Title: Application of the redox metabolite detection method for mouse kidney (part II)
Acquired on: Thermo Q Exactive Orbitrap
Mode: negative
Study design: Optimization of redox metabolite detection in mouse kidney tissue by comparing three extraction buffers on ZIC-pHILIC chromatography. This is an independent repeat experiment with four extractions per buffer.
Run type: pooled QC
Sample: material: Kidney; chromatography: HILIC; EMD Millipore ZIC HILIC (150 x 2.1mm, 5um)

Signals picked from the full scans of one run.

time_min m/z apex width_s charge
9.62 405.066 1.2e5 10 -
9.62 292.068 1.1e5 11 -
9.62 135.045 1.1e5 16 -
9.62 315.069 1.0e5 10 -
9.62 287.017 9.7e4 9 -
9.64 321.131 8.9e5 15 -
9.64 225.099 8.5e5 13 1
9.64 426.065 4.7e5 14 1
9.64 338.073 4.5e5 14 1
9.64 146.037 3.6e5 9 -
9.64 333.077 2.5e5 31 -
9.64 274.950 2.2e5 21 -
9.64 331.046 2.2e5 11 1
9.64 277.057 1.7e5 15 -
9.64 186.026 1.5e5 18 -
9.64 348.023 1.5e5 9 -
9.64 568.111 1.5e5 9 1
9.64 331.093 1.1e5 4 -
9.64 361.046 1.0e5 7 -
9.64 185.155 1.0e5 16 -
9.64 536.186 9.9e4 7 -
9.64 299.136 9.6e4 18 -
9.64 331.050 9.5e4 15 -
9.66 330.131 1.5e5 12 1
9.66 561.113 7.8e4 10 -
9.67 119.035 5.9e5 33 -
9.67 258.038 3.5e5 7 -
9.67 202.003 3.2e5 16 -
9.67 188.963 2.2e5 12 -
9.67 360.056 1.0e5 10 -
9.67 149.034 1.0e5 13 -
9.67 250.145 1.0e5 4 -
9.67 557.082 9.9e4 15 -
9.67 349.019 9.4e4 6 -
9.67 424.034 8.7e4 9 -
9.67 318.023 8.5e4 10 -
9.67 419.108 8.3e4 6 -
9.69 335.074 3.1e5 12 1
9.69 104.035 8.0e5 18 -
9.69 147.043 5.7e5 13 -
9.69 390.081 5.1e5 13 -
9.69 560.082 4.1e5 10 1
9.69 361.102 3.0e5 9 1
9.69 130.051 2.2e5 15 -
9.69 264.109 2.1e5 13 -
9.69 326.041 1.8e5 8 -
9.69 279.536 1.5e5 9 -
9.69 201.981 1.5e5 9 -
9.69 194.906 1.4e5 10 -
9.69 187.025 1.3e5 13 -
9.69 301.966 1.2e5 6 -
9.69 390.982 1.0e5 11 -
9.69 440.155 9.8e4 9 -
9.69 372.971 8.4e4 16 -
9.69 293.997 8.3e4 9 -
9.69 408.079 8.0e4 16 -
9.69 227.961 7.6e4 4 -
9.69 266.940 7.5e4 9 -
9.71 383.084 7.2e5 10 1
9.71 546.128 4.2e5 9 1
9.71 232.083 1.3e5 9 -
9.72 423.030 5.1e5 15 -
9.72 152.060 4.0e5 13 -
9.72 245.971 3.7e5 9 -
9.72 451.087 3.5e5 11 1
9.72 320.063 3.3e5 15 -
9.72 129.092 3.0e5 94 -
9.72 183.971 2.6e5 10 -
9.72 371.039 1.7e5 9 -
9.72 158.127 1.4e5 74 -
9.72 140.012 1.1e5 15 -
9.72 308.062 1.0e5 12 -
9.72 351.094 1.0e5 10 -
9.72 523.099 8.6e4 9 -
9.72 399.059 8.1e4 9 -
9.74 301.066 4.6e5 9 1
9.74 260.089 3.8e5 11 -
9.74 370.047 2.5e5 10 -
9.74 389.012 2.2e5 9 -
9.74 522.171 2.2e5 7 -
9.74 103.999 2.0e5 29 -
9.74 247.093 1.9e5 11 -
9.74 627.125 1.6e5 9 -
9.74 145.999 1.5e5 6 -
9.74 335.003 1.3e5 8 -
9.74 313.974 1.2e5 6 -
9.74 205.160 1.2e5 39 -
9.74 319.079 1.2e5 4 -
9.74 242.078 1.1e5 5 -
9.74 267.072 1.0e5 12 -
9.74 276.073 9.8e4 13 -
9.74 251.004 9.8e4 11 -
9.74 526.040 8.6e4 6 -
9.74 499.141 8.2e4 7 -
9.76 435.079 2.3e5 16 -
9.77 116.047 7.7e5 16 -
9.77 329.112 5.3e5 9 1
9.77 236.031 4.9e5 16 -
9.77 224.023 1.8e5 14 -
9.77 406.076 1.7e5 6 -
9.77 256.236 1.0e5 55 -
9.77 262.982 8.2e4 7 -
9.79 718.114 2.8e5 10 -
9.79 525.037 2.7e5 16 -
9.79 492.025 1.9e5 10 2
9.79 215.046 1.8e5 13 -
9.79 112.988 1.6e5 12 -
9.79 283.105 1.4e5 10 -
9.79 612.173 1.3e5 9 1
9.79 313.058 1.2e5 10 -
9.79 278.052 9.8e4 7 -
9.79 250.145 9.2e4 12 -
9.79 122.033 8.7e4 9 -
9.79 154.062 8.3e4 13 -
9.79 286.051 7.9e4 7 -
9.79 544.167 7.9e4 3 -
9.79 184.961 7.8e4 6 -
9.81 369.068 2.8e5 10 1
9.81 231.955 1.2e5 9 -
9.81 279.030 1.1e5 7 -
9.82 397.115 8.1e5 10 1
9.82 161.046 4.6e5 15 -
9.82 686.125 3.0e5 10 1
9.82 214.057 2.4e5 15 -
9.82 318.060 2.4e5 4 -
9.82 132.035 2.3e5 6 -
9.82 156.030 2.3e5 13 -
9.82 327.680 2.0e5 5 -
9.82 218.067 2.0e5 18 -
9.82 435.545 1.6e5 12 1
9.82 142.051 1.6e5 16 -
9.82 347.086 1.6e5 9 -
9.82 392.528 1.2e5 11 -
9.82 261.073 1.2e5 3 -
9.82 498.043 1.1e5 12 -
9.82 260.071 1.1e5 4 -
9.82 530.152 1.0e5 6 -
9.82 324.057 1.0e5 10 -
9.82 331.126 9.0e4 17 -
9.82 301.053 8.9e4 4 -
9.82 412.065 8.0e4 7 -
9.82 116.035 7.7e4 6 -
9.84 278.528 6.1e5 12 -
9.84 134.034 4.7e5 15 -
9.84 963.092 3.4e5 13 -
9.84 127.999 2.1e5 48 -
9.84 194.013 1.5e5 12 -
9.84 248.518 1.5e5 7 -
9.84 387.066 1.4e5 3 -
9.84 427.125 1.1e5 4 -
9.84 185.155 1.0e5 35 -
9.84 483.040 9.9e4 6 -
9.84 143.035 8.0e4 12 -
9.84 297.912 7.9e4 10 -
9.84 274.057 7.6e4 9 -
9.86 365.557 1.4e5 7 -
9.86 299.113 1.3e5 8 -
9.86 122.985 7.8e5 12 -
9.86 121.030 5.9e5 128 -
9.86 160.062 5.6e5 12 -
9.86 287.050 3.2e5 11 -
9.86 229.029 2.6e5 11 1
9.86 167.035 2.3e5 12 -
9.86 213.982 2.2e5 60 -
9.86 250.093 1.7e5 12 -
9.86 390.548 1.6e5 13 -
9.86 138.020 1.4e5 49 -
9.86 252.021 1.3e5 11 -
9.86 344.076 1.2e5 13 -
9.86 144.111 1.0e5 7 -
9.86 569.129 9.3e4 7 -
9.86 239.060 8.8e4 9 -
9.86 251.078 7.8e4 13 -
9.89 154.012 8.9e5 13 -
9.89 386.063 8.8e5 10 -
9.89 88.040 8.4e5 13 -
9.89 205.960 6.5e5 17 -
9.89 315.096 5.4e5 10 1
9.89 347.039 4.9e5 6 1
9.89 152.012 4.8e5 13 -
9.89 174.088 4.6e5 14 -
9.89 114.020 4.4e5 16 -
9.89 137.041 3.5e5 15 -
9.89 133.027 2.2e5 13 -
9.89 95.962 2.2e5 12 -
9.89 397.130 2.2e5 10 -
9.89 229.959 2.0e5 7 -
9.89 203.050 2.0e5 15 -
9.89 482.540 2.0e5 18 -
9.89 393.049 1.8e5 3 -
9.89 335.043 1.8e5 3 -
9.89 269.089 1.8e5 12 -
9.89 675.072 1.7e5 10 1
9.89 280.036 1.7e5 10 -
9.89 380.048 1.7e5 25 -
9.89 337.078 1.6e5 7 -
9.89 168.043 1.5e5 13 -
9.89 226.049 1.5e5 6 -
9.89 254.026 9.8e4 4 -
9.89 322.983 8.9e4 7 -
9.89 265.148 8.6e4 10 -
9.89 366.068 7.8e4 4 -
9.89 227.071 7.5e4 4 -
9.91 257.126 2.4e5 12 1
9.91 320.988 1.5e5 12 -
9.91 290.099 7.3e5 12 -
9.91 300.049 4.9e5 21 -
9.91 131.083 3.0e5 16 -
9.91 207.956 2.4e5 18 -
9.91 132.035 2.3e5 6 -
9.91 374.086 1.6e5 12 -
9.91 578.960 1.5e5 24 1
9.91 241.217 1.3e5 32 -
9.91 247.039 1.1e5 22 -
9.91 398.058 9.6e4 7 -
9.91 200.069 9.1e4 9 -
9.91 402.988 8.9e4 8 -
9.91 459.045 8.8e4 6 -
9.91 273.942 8.4e4 16 -
9.91 355.052 7.8e4 39 -
9.93 354.073 6.2e5 9 1
9.93 326.026 2.3e5 10 -
9.94 364.037 7.5e5 13 -
9.94 118.023 4.6e5 6 -
9.94 337.042 2.9e5 36 1
9.94 187.988 1.4e5 10 -
9.94 145.051 1.4e5 41 -
9.94 169.062 1.3e5 14 -
9.94 144.976 1.3e5 63 -
9.94 116.983 1.2e5 60 -
9.94 326.111 1.1e5 10 -
9.94 212.507 1.1e5 14 -
9.94 526.086 1.1e5 6 -
9.94 487.110 1.0e5 7 -
9.94 94.993 9.5e4 7 -
9.96 73.029 8.6e5 10 -
9.96 394.966 4.1e5 4 -
9.96 218.031 3.3e5 59 -
9.96 318.096 3.0e5 3 -
9.96 347.060 2.0e5 13 -
9.96 365.002 1.4e5 9 -
9.96 248.984 1.2e5 11 -
9.96 291.103 9.0e4 9 -
9.96 316.991 7.6e4 4 -
9.98 401.027 2.7e5 9 1
9.99 270.932 7.3e5 9 -
9.99 192.988 3.9e5 15 -
9.99 466.003 3.4e5 16 1
9.99 365.038 2.7e5 14 -
9.99 371.020 2.1e5 8 -
9.99 191.010 1.9e5 11 -
9.99 216.135 1.7e5 14 -
9.99 447.991 1.5e5 14 1
9.99 117.015 1.5e5 8 -
9.99 271.932 1.2e5 8 -
9.99 385.016 1.2e5 11 -
9.99 620.021 1.2e5 6 -
9.99 334.126 1.2e5 12 -
9.99 341.026 1.0e5 6 -
9.99 171.066 9.3e4 10 -
9.99 346.040 8.5e4 3 -
9.99 546.099 8.4e4 10 -
9.99 404.990 8.1e4 11 -
9.99 260.023 8.0e4 5 -
10.02 116.929 8.3e5 23 -
10.02 290.945 6.4e5 11 1
10.02 228.945 5.3e5 12 -
10.02 495.042 3.7e5 9 1
10.02 290.968 3.3e5 9 -
10.02 176.056 2.4e5 17 -
10.02 426.955 2.3e5 27 -
10.02 448.005 1.9e5 10 -
10.02 598.037 1.8e5 9 -
10.02 439.050 1.5e5 11 -
10.02 445.052 1.1e5 9 -
10.02 495.101 9.3e4 10 2
10.02 447.959 9.2e4 10 1
10.02 169.992 9.0e4 33 -
10.02 422.954 8.6e4 10 -
10.02 329.732 8.2e4 6 -
10.06 211.001 4.9e5 15 -
10.06 421.039 2.8e5 11 -
10.06 162.041 2.1e5 25 -
10.06 341.109 1.5e5 18 -
10.06 142.999 1.3e5 27 -
10.06 103.040 1.0e5 19 -
10.06 534.069 9.0e4 13 -
10.06 219.015 8.9e4 20 -
10.06 446.119 7.8e4 6 -
10.06 341.005 7.5e4 11 -
10.08 337.056 2.9e5 12 -
10.09 515.056 8.5e5 13 1
10.09 408.047 8.3e5 20 -
10.09 390.037 5.3e5 24 -
10.09 426.057 3.8e5 19 -
10.09 130.999 3.0e5 35 -
10.09 425.004 2.5e5 21 -
10.09 403.062 2.1e5 22 -
10.09 117.015 2.0e5 11 -
10.09 230.022 2.0e5 13 -
10.09 365.053 1.9e5 12 -
10.09 443.014 1.7e5 18 -
10.09 117.023 1.5e5 9 -
10.09 345.011 1.4e5 12 -
10.09 308.956 1.3e5 14 -
10.09 411.049 1.3e5 17 -
10.09 504.010 1.0e5 16 -
10.09 236.078 1.0e5 16 -
10.09 144.030 9.6e4 22 -
10.09 166.023 8.1e4 14 -
10.11 533.066 3.2e5 12 -
10.11 261.038 1.1e5 10 -
10.13 313.044 9.0e5 12 1
10.13 148.531 3.2e5 13 -
10.13 280.023 3.1e5 12 -
10.13 245.971 3.0e5 14 -
10.13 247.049 2.8e5 17 -
10.13 353.076 2.7e5 15 -
10.13 191.011 2.5e5 17 -
10.13 210.029 2.3e5 13 -
10.13 268.086 2.0e5 14 -
10.13 191.027 1.8e5 25 -
10.13 112.988 1.7e5 17 -
10.13 129.014 1.4e5 22 -
10.13 218.103 1.4e5 11 -
10.13 466.132 1.3e5 13 1
10.13 211.035 1.3e5 19 -
10.13 343.125 8.9e4 18 -
10.13 107.934 7.8e4 24 -
10.13 185.082 7.7e4 49 -
10.13 136.992 7.6e4 11 -
10.17 428.027 7.1e5 16 1
10.17 410.047 5.2e5 20 -
10.17 185.057 3.8e5 15 -
10.17 96.977 3.0e5 79 -
10.17 296.038 2.9e5 19 -
10.17 428.057 2.5e5 17 1
10.17 147.036 1.9e5 22 -
10.17 208.046 1.2e5 27 -
10.17 133.087 1.1e5 57 -
10.17 320.110 1.1e5 4 -
10.17 169.087 9.6e4 9 -
10.17 171.066 8.4e4 39 -
10.17 227.997 7.7e4 18 -
10.20 379.029 7.8e5 12 1
10.20 164.057 7.4e5 23 -
10.20 83.014 4.8e5 25 -
10.20 294.994 2.9e5 25 -
10.20 377.013 2.3e5 9 1
10.20 213.002 2.2e5 24 -
10.20 613.143 2.1e5 12 1
10.20 147.024 1.9e5 19 -
10.20 88.012 1.8e5 30 -
10.20 628.059 1.8e5 13 -
10.20 406.032 1.4e5 17 -
10.20 417.053 1.3e5 14 -
10.20 368.009 1.2e5 15 -
10.20 679.131 1.2e5 12 1
10.20 98.025 1.0e5 49 -
10.20 166.044 1.0e5 33 -
10.20 146.018 8.5e4 15 -
10.20 250.145 8.2e4 11 -
10.20 293.013 8.1e4 18 -
10.20 296.087 7.6e4 12 -
10.22 407.028 3.3e5 14 -
10.22 271.105 2.6e5 13 -
10.22 425.038 2.4e5 17 -
10.24 317.111 9.0e5 12 1
10.24 384.051 8.0e5 24 1
10.24 152.981 7.5e5 26 -
10.24 280.104 2.3e5 12 1
10.24 401.132 1.9e5 15 1
10.24 399.042 1.6e5 17 1
10.24 191.031 1.1e5 15 -
10.24 217.016 1.1e5 27 -
10.24 426.162 9.8e4 14 1
10.24 94.993 9.7e4 30 -
10.24 487.021 9.2e4 18 -
10.24 358.994 8.8e4 9 -
10.26 491.008 2.9e5 19 1
10.26 405.029 2.9e5 18 -
10.26 229.554 2.9e5 17 -
10.26 258.038 2.3e5 12 -
10.26 351.098 2.0e5 11 -
10.26 441.050 1.4e5 16 1
10.27 105.019 9.5e5 13 -
10.27 95.980 4.5e5 270 -
10.27 423.040 3.4e5 17 1
10.27 171.041 2.0e5 15 -
10.27 313.004 1.4e5 19 -
10.27 228.997 9.5e4 17 -
10.27 330.575 8.9e4 10 -
10.27 189.052 8.9e4 15 -
10.27 239.060 8.1e4 24 -
10.31 84.009 7.2e5 137 -
10.31 243.028 3.1e5 13 -
10.31 167.997 2.9e5 17 -
10.31 191.011 1.9e5 13 -
10.31 343.029 1.8e5 16 -
10.31 361.039 1.7e5 18 1
